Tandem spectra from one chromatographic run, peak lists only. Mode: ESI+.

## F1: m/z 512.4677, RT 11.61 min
mz[85.0300]=22
mz[117.9603]=4
mz[123.1216]=4
mz[124.1110]=28
mz[125.1118]=5
mz[144.1008]=6
mz[146.1161]=9
mz[283.2652]=7
mz[424.4121]=5
mz[453.4037]=4
mz[492.5520]=7
mz[509.5859]=100
mz[510.5897]=28
mz[512.4684]=64

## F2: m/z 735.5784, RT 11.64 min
mz[135.1156]=1
mz[164.0098]=3
mz[184.0731]=7
mz[307.2630]=1
mz[309.2787]=1
mz[597.4852]=1
mz[598.4988]=1
mz[681.4807]=1
mz[689.4532]=1
mz[695.4923]=2
mz[733.5493]=1
mz[735.5765]=100

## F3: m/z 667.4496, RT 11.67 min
mz[175.1341]=4
mz[311.2947]=7
mz[365.2294]=4
mz[423.2675]=5
mz[452.2903]=8
mz[533.3284]=4
mz[601.4797]=4
mz[651.4340]=4
mz[651.7654]=4
mz[665.5236]=8
mz[667.4474]=100

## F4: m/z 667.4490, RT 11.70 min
mz[447.3041]=5
mz[475.2942]=7
mz[651.7653]=8
mz[664.4730]=6
mz[664.5189]=5
mz[665.5146]=10
mz[667.4454]=100

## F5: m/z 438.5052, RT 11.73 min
mz[117.9599]=2
mz[242.2743]=4
mz[270.2836]=2
mz[436.4513]=6
mz[436.4881]=7
mz[438.5038]=100

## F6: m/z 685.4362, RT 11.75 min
mz[184.0734]=1
mz[665.4576]=1
mz[683.4334]=1
mz[685.4371]=100

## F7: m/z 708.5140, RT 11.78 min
mz[439.2037]=8
mz[440.2077]=5
mz[495.2673]=57
mz[496.2703]=18
mz[551.3305]=87
mz[552.3328]=33
mz[553.3391]=7
mz[607.3934]=100
mz[608.3965]=43
mz[609.4033]=8
mz[663.4556]=84
mz[664.4620]=45
mz[665.4641]=7
mz[708.5081]=10

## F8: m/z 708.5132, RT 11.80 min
mz[439.2028]=6
mz[440.2081]=4
mz[495.2667]=68
mz[496.2718]=23
mz[551.3293]=94
mz[552.3347]=39
mz[553.3323]=8
mz[607.3935]=96
mz[608.3965]=44
mz[609.4001]=9
mz[663.4549]=100
mz[664.4578]=51
mz[665.4615]=9
mz[708.5149]=11

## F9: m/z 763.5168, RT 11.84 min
mz[86.0974]=5
mz[95.0868]=2
mz[101.0713]=30
mz[121.1013]=3
mz[146.9817]=54
mz[184.0728]=25
mz[279.2688]=19
mz[561.5266]=16
mz[562.5280]=4
mz[583.5063]=8
mz[584.5109]=3
mz[707.4998]=100
mz[708.5054]=29
mz[709.5054]=4

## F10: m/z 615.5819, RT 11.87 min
mz[612.5256]=2
mz[613.5705]=1
mz[615.5804]=100

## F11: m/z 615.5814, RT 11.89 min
mz[615.5804]=100

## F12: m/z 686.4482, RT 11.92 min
mz[184.0740]=6
mz[475.2858]=7
mz[615.4982]=14
mz[670.7747]=6
mz[671.1131]=13
mz[671.4582]=5
mz[683.4520]=7
mz[686.4463]=100

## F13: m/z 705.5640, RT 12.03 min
mz[135.0004]=1
mz[184.0732]=11
mz[307.2666]=1
mz[641.5165]=6
mz[642.5096]=1
mz[687.4778]=1
mz[705.5665]=100

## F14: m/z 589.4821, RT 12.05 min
mz[587.5529]=38
mz[589.4822]=100

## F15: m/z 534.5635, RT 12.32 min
mz[254.2801]=3
mz[282.2780]=15
mz[283.2813]=5
mz[531.3763]=3
mz[532.3934]=3
mz[532.5555]=3
mz[534.5632]=100

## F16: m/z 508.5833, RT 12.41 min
mz[506.5290]=12
mz[508.5831]=100

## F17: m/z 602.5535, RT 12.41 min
mz[602.4713]=6
mz[602.5523]=100

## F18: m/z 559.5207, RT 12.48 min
mz[558.5212]=7
mz[559.3869]=5
mz[559.4335]=5
mz[559.5198]=100

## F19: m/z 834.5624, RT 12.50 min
mz[86.0963]=3
mz[146.9807]=17
mz[184.0719]=4
mz[279.2624]=6
mz[561.5400]=4
mz[583.5164]=5
mz[651.5408]=4
mz[707.4993]=53
mz[708.5003]=23
mz[709.5078]=4
mz[766.5738]=100
mz[767.5764]=42
mz[768.5875]=12
mz[832.6629]=21

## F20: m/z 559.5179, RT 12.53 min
mz[557.5015]=5
mz[559.5168]=100

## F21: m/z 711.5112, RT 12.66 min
mz[184.0744]=4
mz[327.2297]=3
mz[361.2717]=5
mz[643.5279]=100
mz[644.5307]=47
mz[645.5336]=9
mz[707.5768]=7
mz[708.5867]=36
mz[709.5891]=12

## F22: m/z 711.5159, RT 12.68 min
mz[90.9769]=3
mz[184.0769]=3
mz[643.4411]=3
mz[643.5291]=100
mz[644.5322]=44
mz[645.5355]=7
mz[707.5807]=6
mz[708.5267]=3
mz[708.5833]=21
mz[709.5861]=10

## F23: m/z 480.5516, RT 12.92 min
mz[256.2632]=3
mz[256.3044]=2
mz[478.5021]=2
mz[478.5450]=2
mz[480.5519]=100

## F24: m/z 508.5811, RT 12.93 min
mz[256.3064]=1
mz[488.5176]=2
mz[492.5560]=2
mz[506.5320]=10
mz[508.5840]=100

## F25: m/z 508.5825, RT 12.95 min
mz[256.2996]=2
mz[506.4813]=3
mz[506.5295]=12
mz[508.5826]=100

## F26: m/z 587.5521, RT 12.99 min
mz[587.3471]=2
mz[587.4093]=1
mz[587.5514]=100

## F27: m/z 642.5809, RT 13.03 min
mz[264.2688]=6
mz[283.2645]=5
mz[640.4039]=5
mz[642.5826]=100

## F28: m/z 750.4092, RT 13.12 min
mz[184.0732]=100
mz[185.0767]=26
mz[186.0781]=14
mz[359.2592]=7
mz[361.2739]=16
mz[385.2752]=19
mz[605.5501]=19
mz[606.5545]=39
mz[607.5582]=10
mz[709.3831]=62
mz[710.3852]=29
mz[711.3815]=30
mz[712.3849]=11
mz[747.5998]=5

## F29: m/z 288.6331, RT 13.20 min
mz[86.0958]=14
mz[104.1091]=17
mz[125.0003]=85
mz[131.0023]=14
mz[140.9853]=16
mz[143.0007]=21
mz[169.0142]=17
mz[181.0261]=17
mz[184.0733]=100
mz[214.9603]=11
mz[240.0988]=41
mz[256.0235]=13
mz[258.0042]=14
mz[272.9887]=11

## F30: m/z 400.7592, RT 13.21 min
mz[86.0964]=35
mz[115.9635]=25
mz[124.9998]=49
mz[131.0011]=29
mz[140.9855]=25
mz[143.0008]=25
mz[157.0151]=23
mz[174.9910]=27
mz[184.0741]=100
mz[185.0111]=31
mz[189.0067]=46
mz[199.0239]=28
mz[256.0006]=23
mz[339.2203]=25

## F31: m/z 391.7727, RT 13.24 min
mz[86.0974]=10
mz[104.1058]=6
mz[124.9999]=8
mz[154.9447]=6
mz[180.9575]=9
mz[184.0735]=15
mz[198.9676]=8
mz[216.9788]=9
mz[321.2133]=26
mz[322.2147]=7
mz[339.2210]=100
mz[340.2239]=19
mz[357.2316]=31
mz[358.2348]=8

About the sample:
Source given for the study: food metagenome
Mass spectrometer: maXis
Preparation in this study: Food samples extracted and analysed by untargeted LC-MS/MS on a Bruker maXis qTOF; injection volume and dilution vary between runs.
Material: Veal_NS_raw
Data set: Qemistree Food data set with inputs
Accession: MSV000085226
